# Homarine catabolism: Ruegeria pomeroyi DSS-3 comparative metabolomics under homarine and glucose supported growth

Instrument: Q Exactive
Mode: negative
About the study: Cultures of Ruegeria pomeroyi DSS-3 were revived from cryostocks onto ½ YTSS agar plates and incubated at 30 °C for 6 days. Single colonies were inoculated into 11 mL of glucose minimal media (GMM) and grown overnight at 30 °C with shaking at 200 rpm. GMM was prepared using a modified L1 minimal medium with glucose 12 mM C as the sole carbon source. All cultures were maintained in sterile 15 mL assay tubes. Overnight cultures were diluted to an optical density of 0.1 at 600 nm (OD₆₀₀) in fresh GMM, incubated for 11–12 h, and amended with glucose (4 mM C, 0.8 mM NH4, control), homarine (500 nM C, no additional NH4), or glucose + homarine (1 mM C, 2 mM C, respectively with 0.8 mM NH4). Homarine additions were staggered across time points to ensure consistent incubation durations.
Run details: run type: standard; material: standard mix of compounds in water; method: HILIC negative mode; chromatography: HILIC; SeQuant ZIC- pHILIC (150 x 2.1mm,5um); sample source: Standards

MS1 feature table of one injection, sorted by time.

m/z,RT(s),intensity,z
157.0511,594,3.0e5,-
133.0509,594,2.9e5,-
186.0778,594,2.5e5,-
107.0432,594,2.4e5,-
147.0666,594,2.3e5,-
175.0618,594,2.2e5,-
177.0773,594,2.1e5,-
146.0714,594,1.8e5,-
144.0557,594,1.6e5,-
172.0620,594,1.6e5,-
90.0085,594,1.4e5,-
210.0782,594,1.3e5,-
88.0028,594,1.3e5,-
190.0728,594,1.2e5,-
213.0891,594,9.8e4,-
200.0936,594,9.5e4,-
225.0891,594,9.2e4,-
161.0824,594,9.1e4,-
89.0133,594,9.0e4,-
185.0824,594,8.3e4,-
119.0603,594,7.9e4,-
174.0666,594,7.8e4,-
243.0999,594,7.8e4,-
191.0566,594,7.6e4,-
108.0385,594,7.5e4,-
158.0715,594,7.2e4,-
183.0669,594,7.2e4,-
162.0776,594,6.6e4,-
139.0503,594,5.5e4,-
158.0464,594,5.4e4,-
188.0569,594,5.3e4,-
237.0890,594,5.2e4,-
176.0820,594,4.6e4,-
115.0025,595,2.1e5,-
214.0802,595,1.3e5,-
386.1069,595,5.4e4,-
96.9762,596,2.3e5,-
182.0427,596,1.6e5,-
334.0269,596,1.0e5,-
72.0079,596,7.3e4,-
115.0056,596,5.7e4,-
189.0763,597,3.8e5,-
121.0284,597,1.3e5,-
94.0335,597,7.1e4,-
473.2823,597,5.1e4,-
146.0543,597,4.5e4,-
112.0140,597,3.7e4,-
61.0170,598,1.6e5,-
137.0346,598,1.4e5,-
123.0188,598,9.9e4,-
222.0978,599,1.8e5,-
226.8329,599,5.8e4,-
168.0494,599,4.2e4,-
82.0479,600,4.9e4,-
213.0735,601,1.6e5,-
117.0910,601,6.2e4,-
221.1543,604,5.7e4,-
281.2487,604,3.9e4,-
114.0549,605,4.1e4,-
165.0402,605,3.9e4,-
164.0457,606,6.3e4,-
128.0090,606,4.6e4,-
98.0348,606,4.3e4,-
61.0265,606,4.2e4,-
206.1030,607,4.5e4,-
129.0295,607,3.5e4,-
144.1020,608,9.4e4,-
204.0886,609,4.0e4,-
78.9177,609,4.6e4,-
135.0666,610,5.4e4,-
169.0975,610,3.5e4,-
114.0298,611,9.8e4,-
117.9276,611,4.7e4,-
179.0180,612,6.6e4,-
69.0082,613,5.2e4,-
337.0626,613,4.9e4,-
76.9868,613,3.5e4,-
97.0031,614,1.7e5,-
138.0299,614,4.5e4,-
115.0057,615,4.1e4,-
157.0113,615,4.0e4,-
185.0823,616,6.7e4,-
135.0302,616,5.4e4,-
184.0620,616,5.1e4,-
174.9611,616,3.6e4,-
122.9664,617,4.2e4,-
61.0042,617,4.1e4,-
158.0299,617,4.0e4,-
188.0572,617,3.7e4,-
174.9539,618,1.1e5,-
162.0777,618,4.9e4,-
205.0724,618,4.9e4,-
110.0236,618,4.3e4,-
174.0666,618,3.6e4,-
232.9243,619,1.4e5,-
292.0161,619,9.3e4,-
200.0567,619,4.7e4,-
235.9533,621,8.3e4,-
162.9592,621,5.7e4,-
191.0566,621,4.5e4,-
